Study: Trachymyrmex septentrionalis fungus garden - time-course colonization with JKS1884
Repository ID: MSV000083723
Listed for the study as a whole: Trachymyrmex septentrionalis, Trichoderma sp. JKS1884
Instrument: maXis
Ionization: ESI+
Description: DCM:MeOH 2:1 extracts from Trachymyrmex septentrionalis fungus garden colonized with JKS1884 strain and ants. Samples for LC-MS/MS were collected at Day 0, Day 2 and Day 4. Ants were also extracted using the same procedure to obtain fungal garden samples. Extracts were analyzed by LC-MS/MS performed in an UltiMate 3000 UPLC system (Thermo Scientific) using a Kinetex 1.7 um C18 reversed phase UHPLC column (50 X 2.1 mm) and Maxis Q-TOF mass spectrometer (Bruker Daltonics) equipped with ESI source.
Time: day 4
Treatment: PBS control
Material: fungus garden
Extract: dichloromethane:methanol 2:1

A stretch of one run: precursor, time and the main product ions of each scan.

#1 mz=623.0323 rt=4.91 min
- 331.9529 | 134;
- 393.9702 | 232;
- 413.9760 | 149;
- 415.9730 | 138;
- 455.9862 | 207;
- 475.9929 | 224;
- 477.9883 | 386;
- 540.0055 | 1000;
- 558.0173 | 377;
- 623.0324 | 912

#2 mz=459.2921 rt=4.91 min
- 109.1045 | 68;
- 133.1068 | 70;
- 275.1098 | 1000;
- 276.1103 | 175;
- 285.1867 | 116;
- 287.2008 | 74;
- 383.2751 | 62;
- 441.2809 | 815;
- 442.2854 | 157;
- 459.2921 | 604

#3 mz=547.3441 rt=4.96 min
- 147.0494 | 44;
- 305.1532 | 48;
- 363.1615 | 645;
- 364.1696 | 63;
- 471.3275 | 69;
- 489.3401 | 32;
- 529.3325 | 718;
- 530.3352 | 138;
- 531.3411 | 57;
- 547.3439 | 1000

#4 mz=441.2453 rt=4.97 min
- 169.0545 | 134;
- 189.0984 | 81;
- 253.1331 | 84;
- 281.1347 | 1000;
- 282.1357 | 113;
- 295.1591 | 137;
- 296.1495 | 72;
- 353.1685 | 90;
- 407.2419 | 224;
- 441.2492 | 67

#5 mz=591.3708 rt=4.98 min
- 147.0833 | 14;
- 407.1874 | 251;
- 408.1949 | 62;
- 409.1967 | 14;
- 515.3594 | 35;
- 533.3632 | 47;
- 573.3592 | 392;
- 574.3635 | 128;
- 575.3681 | 23;
- 591.3721 | 1000

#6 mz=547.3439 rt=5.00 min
- 184.0752 | 32;
- 305.1560 | 50;
- 363.1603 | 568;
- 364.1647 | 59;
- 471.3288 | 25;
- 489.3368 | 31;
- 529.3314 | 609;
- 530.3315 | 196;
- 531.3368 | 21;
- 547.3445 | 1000

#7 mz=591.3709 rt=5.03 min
- 349.1801 | 23;
- 407.1878 | 184;
- 408.1897 | 17;
- 515.3609 | 24;
- 533.3734 | 27;
- 573.2943 | 20;
- 573.3607 | 379;
- 574.3623 | 133;
- 575.3674 | 20;
- 591.3709 | 1000

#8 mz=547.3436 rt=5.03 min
- 147.0488 | 68;
- 184.0786 | 71;
- 305.1567 | 110;
- 363.1604 | 583;
- 364.1553 | 97;
- 489.3367 | 99;
- 529.3326 | 601;
- 530.3317 | 170;
- 545.2979 | 68;
- 547.3448 | 1000

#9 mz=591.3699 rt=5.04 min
- 239.1368 | 28;
- 349.1815 | 66;
- 407.1862 | 239;
- 408.1895 | 35;
- 515.3594 | 51;
- 533.3655 | 43;
- 573.3612 | 418;
- 574.3668 | 160;
- 575.3629 | 47;
- 591.3717 | 1000

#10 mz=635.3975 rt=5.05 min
- 165.0856 | 12;
- 177.0586 | 13;
- 451.2156 | 82;
- 452.2190 | 15;
- 577.3936 | 36;
- 617.3275 | 14;
- 617.3870 | 225;
- 618.3918 | 67;
- 619.3924 | 13;
- 635.3984 | 1000

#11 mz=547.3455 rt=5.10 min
- 305.1572 | 42;
- 363.1615 | 493;
- 364.1639 | 46;
- 365.1513 | 21;
- 489.3410 | 52;
- 490.3457 | 27;
- 529.3275 | 79;
- 530.3353 | 27;
- 545.3058 | 19;
- 547.3453 | 1000

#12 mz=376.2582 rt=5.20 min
- 208.1453 | 53;
- 209.1294 | 218;
- 218.1296 | 87;
- 275.1757 | 118;
- 292.2014 | 298;
- 293.1866 | 183;
- 302.1858 | 358;
- 303.1885 | 54;
- 358.2475 | 32;
- 376.2582 | 1000

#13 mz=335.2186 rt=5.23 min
- 124.1155 | 464;
- 136.0554 | 1000;
- 138.0517 | 157;
- 167.1094 | 179;
- 201.1657 | 420;
- 207.1018 | 167;
- 211.1505 | 139;
- 242.1432 | 156;
- 333.2044 | 644;
- 335.2175 | 538

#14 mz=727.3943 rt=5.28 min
- 217.0762 | 177;
- 229.0757 | 509;
- 231.0913 | 146;
- 247.0856 | 1000;
- 255.0904 | 208;
- 259.0860 | 271;
- 271.0856 | 151;
- 273.1022 | 353;
- 283.0840 | 132;
- 383.1809 | 162

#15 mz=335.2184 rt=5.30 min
- 121.1050 | 74;
- 135.1093 | 49;
- 175.0785 | 57;
- 175.1502 | 72;
- 203.1079 | 56;
- 223.1311 | 57;
- 225.1100 | 110;
- 287.1987 | 50;
- 333.2039 | 602;
- 335.2177 | 1000

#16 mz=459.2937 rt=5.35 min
- 145.1033 | 64;
- 201.1276 | 61;
- 275.1094 | 1000;
- 277.1165 | 66;
- 301.1666 | 58;
- 385.2196 | 60;
- 401.2869 | 93;
- 441.2786 | 340;
- 442.2855 | 61;
- 459.2906 | 779

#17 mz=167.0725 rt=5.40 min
- 95.0552 | 254;
- 96.0593 | 103;
- 104.0704 | 71;
- 105.0762 | 77;
- 110.0413 | 94;
- 111.0495 | 132;
- 121.0345 | 375;
- 122.0376 | 136;
- 123.0473 | 1000;
- 151.0780 | 413

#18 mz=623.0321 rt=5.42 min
- 331.9543 | 125;
- 393.9693 | 223;
- 415.9701 | 124;
- 455.9877 | 194;
- 475.9926 | 188;
- 477.9886 | 344;
- 540.0052 | 918;
- 541.0074 | 112;
- 558.0157 | 311;
- 623.0317 | 1000

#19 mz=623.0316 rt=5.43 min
- 331.9538 | 116;
- 393.9684 | 196;
- 413.9761 | 174;
- 415.9706 | 128;
- 455.9868 | 181;
- 475.9932 | 228;
- 477.9877 | 349;
- 540.0060 | 980;
- 558.0169 | 306;
- 623.0331 | 1000

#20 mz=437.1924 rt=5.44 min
- 123.1261 | 79;
- 147.1229 | 70;
- 149.1346 | 77;
- 166.1257 | 170;
- 199.1483 | 95;
- 212.1293 | 274;
- 222.1875 | 80;
- 231.0935 | 124;
- 268.1938 | 578;
- 437.1913 | 1000

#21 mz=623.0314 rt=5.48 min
- 393.9690 | 204;
- 413.9767 | 112;
- 415.9716 | 144;
- 455.9864 | 184;
- 475.9925 | 226;
- 477.9890 | 357;
- 540.0055 | 954;
- 541.0092 | 125;
- 558.0160 | 311;
- 623.0328 | 1000

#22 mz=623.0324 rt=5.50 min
- 393.9702 | 210;
- 413.9776 | 132;
- 415.9724 | 137;
- 455.9858 | 180;
- 475.9948 | 210;
- 477.9886 | 384;
- 540.0048 | 955;
- 541.0083 | 117;
- 558.0162 | 275;
- 623.0312 | 1000

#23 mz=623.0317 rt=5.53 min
- 331.9527 | 103;
- 393.9691 | 184;
- 413.9762 | 120;
- 415.9712 | 129;
- 455.9862 | 157;
- 475.9934 | 207;
- 477.9875 | 344;
- 540.0057 | 886;
- 558.0159 | 299;
- 623.0319 | 1000

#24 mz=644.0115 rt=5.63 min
- 121.1045 | 95;
- 245.1158 | 112;
- 271.2098 | 109;
- 318.3003 | 139;
- 331.1912 | 285;
- 332.1913 | 156;
- 333.2015 | 1000;
- 334.2071 | 334;
- 335.2078 | 142;
- 644.0119 | 105

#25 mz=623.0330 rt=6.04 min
- 331.9532 | 117;
- 393.9695 | 199;
- 413.9771 | 140;
- 415.9715 | 127;
- 455.9859 | 193;
- 475.9921 | 262;
- 477.9879 | 388;
- 540.0060 | 1000;
- 558.0153 | 338;
- 623.0321 | 982

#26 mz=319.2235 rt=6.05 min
- 97.9765 | 80;
- 119.0883 | 119;
- 125.1063 | 76;
- 135.1235 | 84;
- 147.1183 | 89;
- 155.0896 | 132;
- 173.1353 | 83;
- 301.2166 | 104;
- 317.2238 | 77;
- 319.2222 | 1000

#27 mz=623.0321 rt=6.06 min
- 393.9691 | 220;
- 413.9746 | 120;
- 415.9717 | 159;
- 455.9859 | 191;
- 475.9934 | 191;
- 477.9884 | 379;
- 540.0054 | 942;
- 541.0089 | 118;
- 558.0148 | 348;
- 623.0317 | 1000

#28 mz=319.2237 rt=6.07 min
- 128.9889 | 98;
- 145.0583 | 128;
- 155.0882 | 123;
- 159.1208 | 146;
- 179.0440 | 82;
- 188.1210 | 84;
- 254.2060 | 82;
- 301.2116 | 285;
- 302.2152 | 72;
- 319.2223 | 1000

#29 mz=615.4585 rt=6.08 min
- 301.2127 | 129;
- 302.2181 | 20;
- 319.2234 | 1000;
- 320.2265 | 183

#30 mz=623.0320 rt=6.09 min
- 331.9533 | 148;
- 393.9704 | 226;
- 413.9764 | 164;
- 455.9869 | 200;
- 475.9926 | 264;
- 477.9902 | 373;
- 540.0060 | 1000;
- 541.0092 | 153;
- 558.0179 | 365;
- 623.0322 | 908

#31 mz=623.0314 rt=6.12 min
- 393.9693 | 240;
- 413.9750 | 157;
- 415.9713 | 143;
- 455.9857 | 197;
- 475.9929 | 222;
- 477.9880 | 408;
- 540.0051 | 945;
- 541.0079 | 132;
- 558.0164 | 325;
- 623.0316 | 1000

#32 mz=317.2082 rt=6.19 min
- 105.0742 | 88;
- 119.0886 | 110;
- 131.0862 | 156;
- 145.1019 | 79;
- 161.1337 | 106;
- 163.1468 | 85;
- 191.1412 | 77;
- 219.1452 | 101;
- 269.1269 | 84;
- 317.2059 | 1000

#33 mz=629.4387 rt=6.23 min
- 206.1340 | 20;
- 207.1008 | 152;
- 247.1332 | 162;
- 315.1571 | 21;
- 317.2086 | 1000;
- 318.2118 | 215;
- 319.2173 | 42;
- 335.2197 | 79

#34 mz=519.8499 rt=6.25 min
- 118.1270 | 172;
- 184.1714 | 209;
- 212.1655 | 670;
- 269.1865 | 1000;
- 270.1908 | 153;
- 299.1721 | 307;
- 340.2582 | 235;
- 356.1920 | 238;
- 368.2527 | 458;
- 453.3050 | 166

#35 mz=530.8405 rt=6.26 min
- 118.1276 | 421;
- 184.1720 | 378;
- 212.1653 | 926;
- 213.1687 | 190;
- 269.1876 | 1000;
- 270.1971 | 163;
- 299.1693 | 124;
- 340.2631 | 240;
- 368.2495 | 210;
- 369.2549 | 142

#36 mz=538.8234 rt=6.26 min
- 161.0961 | 68;
- 184.0779 | 73;
- 317.2071 | 129;
- 339.1885 | 71;
- 346.6908 | 61;
- 361.2129 | 57;
- 529.8184 | 366;
- 530.3233 | 170;
- 536.6042 | 108;
- 538.8252 | 1000

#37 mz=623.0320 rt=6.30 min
- 331.9521 | 116;
- 393.9714 | 202;
- 413.9748 | 128;
- 415.9722 | 110;
- 455.9875 | 179;
- 475.9952 | 212;
- 477.9888 | 374;
- 540.0059 | 1000;
- 558.0172 | 317;
- 623.0331 | 920

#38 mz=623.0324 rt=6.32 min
- 331.9530 | 121;
- 393.9692 | 223;
- 413.9737 | 146;
- 415.9722 | 137;
- 455.9863 | 191;
- 475.9942 | 238;
- 477.9890 | 337;
- 540.0062 | 1000;
- 558.0161 | 305;
- 623.0316 | 942

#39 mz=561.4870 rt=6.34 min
- 95.0911 | 126;
- 109.1062 | 115;
- 293.2449 | 97;
- 307.2618 | 233;
- 321.2787 | 172;
- 405.3712 | 143;
- 419.3862 | 181;
- 463.3733 | 124;
- 543.4713 | 207;
- 561.4860 | 1000

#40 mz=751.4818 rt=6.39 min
- 583.2981 | 13;
- 584.2969 | 5;
- 693.4788 | 18;
- 694.4795 | 8;
- 751.4825 | 1000

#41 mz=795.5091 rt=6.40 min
- 133.0910 | 9;
- 235.1314 | 12;
- 299.1973 | 7;
- 337.2337 | 9;
- 481.2895 | 11;
- 483.3030 | 27;
- 737.5079 | 17;
- 738.4954 | 7;
- 795.5097 | 1000

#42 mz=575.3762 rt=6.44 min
- 109.1060 | 5;
- 349.1804 | 20;
- 403.3548 | 10;
- 405.3724 | 6;
- 407.1874 | 167;
- 408.1906 | 29;
- 409.1923 | 6;
- 517.3682 | 68;
- 518.3725 | 16;
- 575.3751 | 1000

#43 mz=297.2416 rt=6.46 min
- 95.0921 | 652;
- 107.0910 | 472;
- 109.1061 | 987;
- 121.1059 | 265;
- 125.1001 | 204;
- 133.1047 | 331;
- 135.1195 | 284;
- 145.1061 | 238;
- 155.1089 | 245;
- 297.2385 | 1000

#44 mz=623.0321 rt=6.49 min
- 393.9705 | 178;
- 413.9749 | 118;
- 415.9718 | 135;
- 455.9870 | 178;
- 475.9917 | 170;
- 477.9886 | 321;
- 540.0058 | 905;
- 541.0078 | 123;
- 558.0162 | 313;
- 623.0325 | 1000

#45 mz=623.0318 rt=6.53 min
- 331.9543 | 105;
- 393.9711 | 211;
- 413.9769 | 141;
- 415.9698 | 127;
- 455.9855 | 171;
- 475.9917 | 237;
- 477.9889 | 383;
- 540.0049 | 1000;
- 558.0186 | 299;
- 623.0324 | 946

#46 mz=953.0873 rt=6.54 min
- 355.1970 | 153;
- 440.2502 | 329;
- 523.3224 | 82;
- 653.3618 | 208;
- 738.4138 | 341;
- 739.4204 | 123;
- 768.4985 | 1000;
- 769.5007 | 443;
- 770.5060 | 103;
- 851.4994 | 131

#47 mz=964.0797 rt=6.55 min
- 355.1964 | 280;
- 440.2504 | 327;
- 653.3615 | 281;
- 738.4146 | 303;
- 739.4214 | 111;
- 768.4995 | 173;
- 769.5048 | 106;
- 790.4792 | 1000;
- 791.4818 | 442;
- 851.4956 | 124

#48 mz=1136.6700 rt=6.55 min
- 355.1976 | 551;
- 440.2486 | 947;
- 441.2507 | 143;
- 568.3051 | 159;
- 653.3635 | 553;
- 654.3676 | 172;
- 738.4136 | 1000;
- 739.4203 | 371;
- 851.5110 | 216;
- 852.5029 | 144

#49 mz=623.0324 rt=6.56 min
- 393.9692 | 224;
- 413.9767 | 177;
- 415.9710 | 129;
- 455.9874 | 217;
- 475.9936 | 220;
- 477.9883 | 397;
- 540.0051 | 1000;
- 541.0084 | 128;
- 558.0156 | 319;
- 623.0323 | 989

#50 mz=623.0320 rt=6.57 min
- 331.9530 | 114;
- 393.9697 | 216;
- 413.9769 | 129;
- 415.9724 | 153;
- 455.9862 | 205;
- 475.9921 | 220;
- 477.9890 | 389;
- 540.0053 | 1000;
- 558.0159 | 330;
- 623.0314 | 986

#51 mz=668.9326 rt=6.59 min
- 129.1052 | 247;
- 212.1655 | 492;
- 269.1861 | 935;
- 299.1703 | 363;
- 340.2550 | 534;
- 368.2516 | 1000;
- 369.2508 | 193;
- 453.3060 | 594;
- 454.3031 | 219;
- 512.2786 | 201

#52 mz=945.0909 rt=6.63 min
- 282.1829 | 171;
- 355.1975 | 215;
- 374.2404 | 138;
- 440.2490 | 343;
- 653.3612 | 218;
- 738.4178 | 336;
- 739.4200 | 193;
- 768.4985 | 1000;
- 769.5016 | 388;
- 770.5054 | 150

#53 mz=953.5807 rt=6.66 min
- 282.1833 | 113;
- 355.1967 | 242;
- 440.2511 | 387;
- 441.2556 | 117;
- 653.3619 | 273;
- 738.4161 | 324;
- 769.4838 | 1000;
- 770.4854 | 476;
- 771.4887 | 140;
- 851.4941 | 126

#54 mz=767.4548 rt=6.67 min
- 184.0724 | 642;
- 197.1304 | 434;
- 207.1002 | 379;
- 282.1814 | 1000;
- 333.2024 | 398;
- 467.3100 | 555;
- 573.3385 | 539;
- 607.3408 | 816;
- 679.3611 | 416;
- 767.4582 | 716

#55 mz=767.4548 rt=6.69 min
- 184.0758 | 218;
- 197.1295 | 320;
- 282.1827 | 1000;
- 395.2618 | 267;
- 445.2531 | 182;
- 447.2323 | 481;
- 461.2480 | 467;
- 573.3386 | 245;
- 607.3453 | 387;
- 767.4557 | 274

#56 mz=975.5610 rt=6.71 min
- 355.1945 | 132;
- 440.2499 | 189;
- 653.3613 | 126;
- 738.4162 | 217;
- 769.4797 | 105;
- 791.4682 | 462;
- 792.4691 | 272;
- 793.4739 | 102;
- 807.4374 | 108;
- 975.5639 | 1000

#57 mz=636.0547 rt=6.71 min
- 197.1307 | 301;
- 199.1094 | 607;
- 242.1514 | 169;
- 270.1452 | 1000;
- 282.1819 | 688;
- 299.1703 | 355;
- 355.1976 | 773;
- 356.2030 | 174;
- 384.2219 | 157;
- 440.2484 | 293

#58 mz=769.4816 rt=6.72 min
- 169.1375 | 167;
- 184.0754 | 275;
- 197.1314 | 418;
- 282.1812 | 1000;
- 395.2655 | 216;
- 447.2375 | 216;
- 461.2495 | 258;
- 523.3246 | 181;
- 767.4502 | 148;
- 769.4800 | 163

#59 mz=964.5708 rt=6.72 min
- 355.1979 | 272;
- 440.2489 | 463;
- 653.3607 | 303;
- 654.3639 | 119;
- 738.4150 | 315;
- 739.4169 | 132;
- 769.4821 | 156;
- 791.4646 | 1000;
- 792.4685 | 454;
- 793.4727 | 112

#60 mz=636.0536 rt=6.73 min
- 197.1286 | 281;
- 199.1113 | 450;
- 214.1181 | 270;
- 270.1481 | 1000;
- 282.1770 | 329;
- 299.1682 | 297;
- 299.1966 | 294;
- 319.2222 | 318;
- 355.1949 | 736;
- 440.2552 | 405

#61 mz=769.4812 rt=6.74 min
- 171.1499 | 176;
- 184.0751 | 1000;
- 197.1245 | 219;
- 282.1825 | 525;
- 447.2352 | 207;
- 461.2496 | 202;
- 573.3391 | 206;
- 607.3447 | 202;
- 621.3610 | 179;
- 769.4902 | 176

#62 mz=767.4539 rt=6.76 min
- 164.0102 | 271;
- 184.0746 | 1000;
- 282.1810 | 262;
- 445.2587 | 190;
- 447.2293 | 303;
- 448.2446 | 189;
- 461.2470 | 339;
- 587.3570 | 184;
- 607.3510 | 295;
- 625.5067 | 192

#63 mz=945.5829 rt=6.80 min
- 282.1819 | 120;
- 355.1977 | 230;
- 395.2620 | 172;
- 440.2489 | 369;
- 653.3620 | 262;
- 738.4198 | 317;
- 739.4130 | 101;
- 769.4824 | 1000;
- 770.4857 | 454;
- 771.4859 | 172

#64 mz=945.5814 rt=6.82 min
- 321.2381 | 214;
- 355.2045 | 200;
- 440.2495 | 343;
- 653.3639 | 399;
- 738.4138 | 308;
- 739.4171 | 161;
- 769.4816 | 1000;
- 770.4898 | 488;
- 771.4950 | 162;
- 922.5391 | 184

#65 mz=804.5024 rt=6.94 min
- 146.9869 | 443;
- 180.1409 | 648;
- 184.0739 | 901;
- 220.1703 | 413;
- 261.2248 | 484;
- 352.1525 | 482;
- 489.3624 | 485;
- 595.4741 | 1000;
- 611.4616 | 462;
- 623.4993 | 438

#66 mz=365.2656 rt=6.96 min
- 147.1191 | 41;
- 149.0568 | 43;
- 168.1423 | 63;
- 181.0827 | 38;
- 184.0773 | 88;
- 235.1309 | 1000;
- 236.1340 | 147;
- 277.2409 | 40;
- 306.2781 | 106;
- 324.2954 | 115

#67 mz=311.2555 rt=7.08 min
- 95.0906 | 116;
- 109.1096 | 85;
- 112.0902 | 69;
- 135.1161 | 72;
- 143.0842 | 67;
- 172.0926 | 66;
- 179.1416 | 76;
- 187.0593 | 63;
- 303.1862 | 65;
- 311.2564 | 1000

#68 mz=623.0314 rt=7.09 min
- 331.9547 | 116;
- 393.9703 | 220;
- 413.9766 | 143;
- 415.9740 | 152;
- 455.9877 | 179;
- 475.9926 | 193;
- 477.9888 | 364;
- 540.0057 | 991;
- 558.0172 | 294;
- 623.0334 | 1000

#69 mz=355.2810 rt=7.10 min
- 125.0041 | 70;
- 184.0748 | 208;
- 206.1927 | 162;
- 234.2217 | 42;
- 296.3301 | 690;
- 297.3326 | 152;
- 298.3386 | 38;
- 338.3769 | 1000;
- 339.3788 | 139;
- 355.2805 | 161

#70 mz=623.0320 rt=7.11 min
- 331.9532 | 121;
- 393.9703 | 237;
- 413.9772 | 135;
- 415.9738 | 130;
- 455.9884 | 215;
- 475.9948 | 249;
- 477.9892 | 374;
- 540.0056 | 945;
- 558.0157 | 316;
- 623.0323 | 1000

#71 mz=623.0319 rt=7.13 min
- 331.9534 | 152;
- 393.9700 | 238;
- 415.9700 | 150;
- 455.9872 | 209;
- 475.9922 | 240;
- 477.9874 | 393;
- 540.0058 | 1000;
- 541.0062 | 143;
- 558.0173 | 351;
- 623.0322 | 890

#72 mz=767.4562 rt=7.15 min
- 164.0085 | 381;
- 184.0753 | 1000;
- 251.1239 | 151;
- 263.1267 | 140;
- 435.2320 | 256;
- 449.2517 | 125;
- 461.2594 | 139;
- 491.2568 | 263;
- 595.3461 | 273;
- 625.5161 | 274

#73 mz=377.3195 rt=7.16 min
- 142.0826 | 61;
- 149.1347 | 97;
- 157.1040 | 1000;
- 158.1091 | 104;
- 159.1184 | 504;
- 171.1193 | 91;
- 197.1325 | 96;
- 251.1784 | 62;
- 253.1989 | 82;
- 377.3181 | 616

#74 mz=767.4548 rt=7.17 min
- 164.0090 | 357;
- 184.0742 | 1000;
- 207.1022 | 159;
- 423.2280 | 120;
- 424.2454 | 121;
- 450.2528 | 123;
- 491.2627 | 205;
- 507.2511 | 136;
- 595.3328 | 181;
- 625.5224 | 184

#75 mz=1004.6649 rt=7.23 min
- 184.0732 | 29;
- 259.1292 | 23;
- 273.1458 | 20;
- 301.2101 | 30;
- 335.1677 | 24;
- 349.1355 | 20;
- 365.2445 | 26;
- 758.5141 | 49;
- 759.5186 | 41;
- 1004.6655 | 1000

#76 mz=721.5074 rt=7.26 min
- 139.0406 | 66;
- 184.0738 | 915;
- 185.0799 | 73;
- 337.2689 | 70;
- 540.4805 | 58;
- 577.5216 | 119;
- 578.5239 | 118;
- 631.3863 | 86;
- 632.3789 | 47;
- 721.5098 | 1000

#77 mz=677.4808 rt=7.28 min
- 139.1159 | 19;
- 184.0758 | 123;
- 189.1172 | 23;
- 195.1018 | 19;
- 207.1001 | 22;
- 221.1156 | 117;
- 351.2453 | 71;
- 352.2578 | 18;
- 675.4651 | 21;
- 677.4789 | 1000

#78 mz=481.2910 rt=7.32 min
- 355.2231 | 638;
- 356.2273 | 122;
- 357.2285 | 27;
- 373.2347 | 20;
- 396.2457 | 14;
- 481.2909 | 1000

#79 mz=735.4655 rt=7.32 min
- 184.0739 | 616;
- 211.0582 | 366;
- 223.1311 | 567;
- 333.2022 | 448;
- 389.2284 | 421;
- 463.2666 | 546;
- 613.3679 | 460;
- 647.3754 | 1000;
- 648.3783 | 461;
- 735.4708 | 445

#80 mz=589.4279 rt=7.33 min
- 157.1037 | 21;
- 229.1575 | 21;
- 411.3615 | 1000;
- 412.3638 | 219;
- 413.3618 | 22;
- 429.3693 | 30;
- 589.4268 | 840

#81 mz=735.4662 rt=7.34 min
- 184.0743 | 277;
- 333.2029 | 306;
- 335.2190 | 332;
- 391.2428 | 273;
- 463.2635 | 617;
- 487.2639 | 843;
- 501.2815 | 273;
- 575.3494 | 396;
- 647.3751 | 1000;
- 648.3786 | 323

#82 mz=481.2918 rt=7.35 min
- 96.0975 | 28;
- 99.0521 | 28;
- 133.0920 | 35;
- 189.1670 | 31;
- 213.1217 | 27;
- 355.2242 | 701;
- 356.2268 | 183;
- 357.2370 | 30;
- 373.2347 | 57;
- 481.2897 | 1000

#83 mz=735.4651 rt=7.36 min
- 263.1252 | 418;
- 335.2189 | 413;
- 407.2387 | 389;
- 423.2350 | 486;
- 463.2664 | 381;
- 487.2647 | 1000;
- 501.2819 | 450;
- 557.3461 | 438;
- 575.3560 | 723;
- 647.3755 | 746

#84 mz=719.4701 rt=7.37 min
- 184.0751 | 1000;
- 263.1256 | 160;
- 463.2661 | 228;
- 487.2657 | 262;
- 559.3621 | 351;
- 573.3705 | 178;
- 575.3552 | 204;
- 577.5241 | 148;
- 631.3813 | 445;
- 719.4742 | 150

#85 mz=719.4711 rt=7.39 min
- 184.0747 | 1000;
- 263.1262 | 347;
- 423.2354 | 433;
- 447.2340 | 315;
- 487.2657 | 359;
- 559.3594 | 726;
- 575.3536 | 535;
- 591.3493 | 526;
- 631.3801 | 493;
- 719.4718 | 412

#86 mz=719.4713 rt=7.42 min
- 184.0746 | 1000;
- 423.2347 | 198;
- 447.2347 | 815;
- 463.2664 | 258;
- 487.2674 | 303;
- 559.3594 | 412;
- 573.3645 | 214;
- 575.3534 | 296;
- 591.3477 | 493;
- 631.3808 | 316

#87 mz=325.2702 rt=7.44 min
- 98.1108 | 459;
- 107.0871 | 446;
- 109.1050 | 675;
- 117.0423 | 586;
- 153.1282 | 439;
- 201.0890 | 484;
- 268.3018 | 382;
- 284.3298 | 1000;
- 323.3680 | 401;
- 325.2694 | 777

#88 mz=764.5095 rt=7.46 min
- 184.0754 | 798;
- 239.2374 | 372;
- 241.1428 | 212;
- 313.2759 | 503;
- 477.3948 | 226;
- 479.3718 | 1000;
- 480.3736 | 323;
- 493.3889 | 468;
- 571.4723 | 496;
- 625.5101 | 257

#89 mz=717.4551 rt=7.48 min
- 184.0752 | 1000;
- 447.2330 | 44;
- 463.2707 | 45;
- 531.3201 | 54;
- 541.2863 | 53;
- 577.5167 | 195;
- 578.5296 | 58;
- 629.3705 | 176;
- 630.3701 | 65;
- 631.3905 | 58

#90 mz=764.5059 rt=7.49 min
- 120.9729 | 74;
- 164.0122 | 246;
- 184.0755 | 1000;
- 185.0759 | 78;
- 186.0818 | 73;
- 313.2759 | 100;
- 479.3710 | 284;
- 493.3873 | 123;
- 625.5213 | 139;
- 626.5109 | 87

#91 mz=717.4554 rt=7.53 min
- 184.0748 | 1000;
- 185.0797 | 59;
- 263.1219 | 53;
- 479.2608 | 36;
- 575.4958 | 36;
- 577.5187 | 138;
- 578.5248 | 101;
- 589.3309 | 38;
- 629.3641 | 72;
- 631.3785 | 36

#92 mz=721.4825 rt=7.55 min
- 184.0758 | 1000;
- 263.1306 | 80;
- 267.1223 | 69;
- 311.1447 | 81;
- 337.2713 | 66;
- 351.2144 | 74;
- 577.5171 | 161;
- 578.5219 | 72;
- 591.3506 | 156;
- 592.3566 | 69

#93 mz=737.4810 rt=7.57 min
- 207.1002 | 639;
- 211.0588 | 465;
- 223.1307 | 759;
- 263.1268 | 555;
- 405.2229 | 448;
- 423.2351 | 822;
- 435.2390 | 466;
- 573.3411 | 457;
- 577.3696 | 999;
- 737.4816 | 1000

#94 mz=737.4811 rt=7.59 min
- 263.1255 | 437;
- 335.1467 | 414;
- 423.2334 | 390;
- 435.2375 | 297;
- 447.2331 | 1000;
- 461.2516 | 488;
- 573.3410 | 408;
- 577.3716 | 602;
- 607.3423 | 485;
- 737.4819 | 695

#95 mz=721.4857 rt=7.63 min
- 184.0755 | 1000;
- 447.2369 | 449;
- 461.2480 | 138;
- 479.2584 | 166;
- 561.3791 | 155;
- 577.5187 | 199;
- 578.5194 | 150;
- 591.3489 | 324;
- 592.3543 | 159;
- 721.4855 | 261

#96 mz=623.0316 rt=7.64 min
- 393.9689 | 192;
- 413.9756 | 153;
- 415.9720 | 135;
- 455.9857 | 178;
- 475.9942 | 215;
- 477.9875 | 377;
- 540.0054 | 953;
- 541.0057 | 133;
- 558.0161 | 339;
- 623.0321 | 1000

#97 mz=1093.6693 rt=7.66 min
- 333.2021 | 67;
- 603.3552 | 62;
- 739.4339 | 58;
- 787.4620 | 61;
- 931.5756 | 65;
- 933.5543 | 193;
- 934.5623 | 138;
- 947.5712 | 61;
- 1005.5746 | 96;
- 1093.6674 | 1000

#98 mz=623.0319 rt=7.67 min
- 393.9711 | 198;
- 413.9766 | 140;
- 415.9713 | 128;
- 455.9849 | 175;
- 475.9915 | 202;
- 477.9882 | 373;
- 540.0049 | 953;
- 541.0070 | 145;
- 558.0157 | 294;
- 623.0316 | 1000

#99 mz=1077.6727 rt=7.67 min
- 333.2038 | 66;
- 757.4514 | 55;
- 771.4698 | 53;
- 915.5734 | 50;
- 917.5659 | 179;
- 918.5689 | 84;
- 931.5822 | 75;
- 989.5882 | 86;
- 1075.6545 | 81;
- 1077.6726 | 1000

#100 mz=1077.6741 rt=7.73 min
- 333.2049 | 86;
- 757.4564 | 89;
- 771.4648 | 158;
- 773.4545 | 78;
- 917.5661 | 178;
- 918.5640 | 156;
- 931.5866 | 84;
- 933.5565 | 95;
- 1075.6619 | 127;
- 1077.6755 | 1000
